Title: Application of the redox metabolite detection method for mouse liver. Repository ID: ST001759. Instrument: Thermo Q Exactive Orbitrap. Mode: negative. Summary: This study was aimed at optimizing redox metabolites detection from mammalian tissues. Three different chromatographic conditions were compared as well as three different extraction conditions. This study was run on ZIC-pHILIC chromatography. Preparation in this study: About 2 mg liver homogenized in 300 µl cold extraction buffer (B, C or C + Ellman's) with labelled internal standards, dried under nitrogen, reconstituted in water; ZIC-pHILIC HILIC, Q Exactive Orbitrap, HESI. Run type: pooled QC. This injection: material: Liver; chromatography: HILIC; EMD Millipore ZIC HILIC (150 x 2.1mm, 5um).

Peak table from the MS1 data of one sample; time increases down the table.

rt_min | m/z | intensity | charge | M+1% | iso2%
0.06 | 216.854 | 9.0e4 | - | - | -
0.16 | 372.067 | 1.8e4 | - | - | -
0.18 | 394.966 | 4.5e4 | - | - | -
0.18 | 136.974 | 2.4e4 | - | - | -
0.18 | 221.155 | 1.9e4 | - | - | -
0.18 | 130.095 | 1.8e4 | - | - | -
0.23 | 112.999 | 2.5e4 | - | - | -
0.23 | 201.077 | 2.0e4 | - | - | -
0.23 | 123.045 | 2.0e4 | - | - | -
0.28 | 149.061 | 2.2e4 | - | - | -
0.31 | 394.965 | 6.3e4 | - | - | -
0.31 | 93.019 | 3.8e4 | - | - | -
0.33 | 426.860 | 2.2e4 | - | - | -
0.33 | 145.087 | 2.2e4 | - | - | -
0.41 | 84.991 | 1.9e4 | - | - | -
0.41 | 126.020 | 1.8e4 | - | - | -
0.41 | 321.896 | 1.8e4 | - | - | -
0.43 | 156.952 | 2.8e4 | - | - | -
0.43 | 167.071 | 2.0e4 | - | - | -
0.46 | 94.978 | 2.0e4 | - | - | -
0.48 | 162.093 | 1.9e4 | - | - | -
0.48 | 163.040 | 1.8e4 | - | - | -
0.48 | 221.118 | 1.8e4 | - | - | -
0.51 | 166.023 | 2.9e4 | - | - | -
0.53 | 112.999 | 1.9e4 | - | - | -
0.53 | 181.087 | 1.8e4 | - | - | -
0.53 | 194.940 | 1.8e4 | - | - | -
0.56 | 244.875 | 2.3e4 | - | - | -
0.56 | 206.047 | 2.0e4 | - | - | -
0.56 | 197.155 | 1.9e4 | - | - | -
0.58 | 197.958 | 2.2e4 | - | - | -
0.61 | 152.035 | 3.2e4 | - | - | -
0.61 | 221.182 | 3.1e4 | - | - | -
0.61 | 130.051 | 2.3e4 | - | - | -
0.61 | 159.894 | 1.9e4 | - | - | -
0.61 | 80.012 | 1.9e4 | - | - | -
0.63 | 162.960 | 5.9e4 | - | - | -
0.63 | 169.087 | 5.2e4 | - | - | -
0.63 | 151.051 | 1.9e4 | - | - | -
0.66 | 252.073 | 2.8e4 | - | - | -
0.66 | 97.030 | 2.4e4 | - | - | -
0.68 | 94.030 | 2.1e4 | - | - | -
0.71 | 159.103 | 2.7e4 | - | - | -
0.71 | 170.082 | 2.4e4 | - | - | -
0.73 | 134.895 | 2.1e4 | - | - | -
0.73 | 259.921 | 1.9e4 | - | - | -
0.76 | 130.051 | 2.5e4 | - | - | -
0.76 | 159.030 | 1.9e4 | - | - | -
0.78 | 206.047 | 2.0e4 | - | - | -
0.78 | 227.129 | 1.9e4 | - | - | -
0.78 | 123.045 | 1.8e4 | - | - | -
0.81 | 187.061 | 2.6e4 | - | - | -
0.81 | 136.974 | 2.4e4 | - | - | -
0.81 | 86.025 | 2.1e4 | - | - | -
0.81 | 165.997 | 1.9e4 | - | - | -
0.83 | 107.934 | 2.5e4 | - | - | -
0.83 | 225.150 | 2.1e4 | - | - | -
0.83 | 183.139 | 1.9e4 | - | - | -
0.86 | 272.883 | 6.6e4 | - | - | -
0.86 | 221.182 | 2.8e4 | - | - | -
0.86 | 108.046 | 2.2e4 | - | - | -
0.86 | 139.077 | 2.1e4 | - | - | -
0.86 | 230.986 | 1.8e4 | - | - | -
0.88 | 394.965 | 3.0e4 | - | - | -
0.88 | 166.957 | 2.1e4 | - | - | -
0.91 | 232.925 | 2.3e4 | - | - | -
0.91 | 206.163 | 2.0e4 | - | - | -
0.93 | 133.066 | 2.4e4 | - | - | -
0.96 | 145.087 | 1.9e4 | - | - | -
0.99 | 212.075 | 2.2e4 | - | - | -
1.01 | 149.061 | 1.9e4 | - | - | -
1.04 | 167.038 | 2.5e4 | - | - | -
1.06 | 223.076 | 1.8e4 | - | - | -
1.09 | 94.993 | 3.8e4 | - | - | -
1.09 | 199.134 | 2.0e4 | - | - | -
1.09 | 170.082 | 1.9e4 | - | - | -
1.11 | 93.019 | 4.1e4 | - | - | -
1.14 | 249.171 | 2.2e4 | - | - | -
1.16 | 192.103 | 2.8e4 | - | - | -
1.16 | 416.842 | 2.2e4 | - | - | -
1.16 | 183.139 | 2.1e4 | - | - | -
1.16 | 139.015 | 1.9e4 | - | - | -
1.24 | 162.961 | 7.9e4 | - | - | -
1.24 | 154.943 | 2.5e4 | - | - | -
1.24 | 162.093 | 2.1e4 | - | - | -
1.24 | 123.020 | 2.0e4 | - | - | -
1.26 | 94.030 | 2.1e4 | - | - | -
1.26 | 197.082 | 1.8e4 | - | - | -
1.26 | 305.249 | 1.8e4 | - | - | -
1.29 | 101.981 | 2.2e4 | - | - | -
1.29 | 699.482 | 2.1e4 | - | - | -
1.29 | 159.103 | 2.0e4 | - | - | -
1.29 | 259.955 | 1.9e4 | - | - | -
1.29 | 122.036 | 1.9e4 | - | - | -
1.29 | 327.190 | 1.8e4 | - | - | -
1.29 | 94.977 | 1.8e4 | - | - | -
1.31 | 220.887 | 3.3e4 | - | - | -
1.31 | 126.092 | 2.0e4 | - | - | -
1.31 | 295.264 | 1.8e4 | - | - | -
1.33 | 232.925 | 2.4e4 | - | - | -
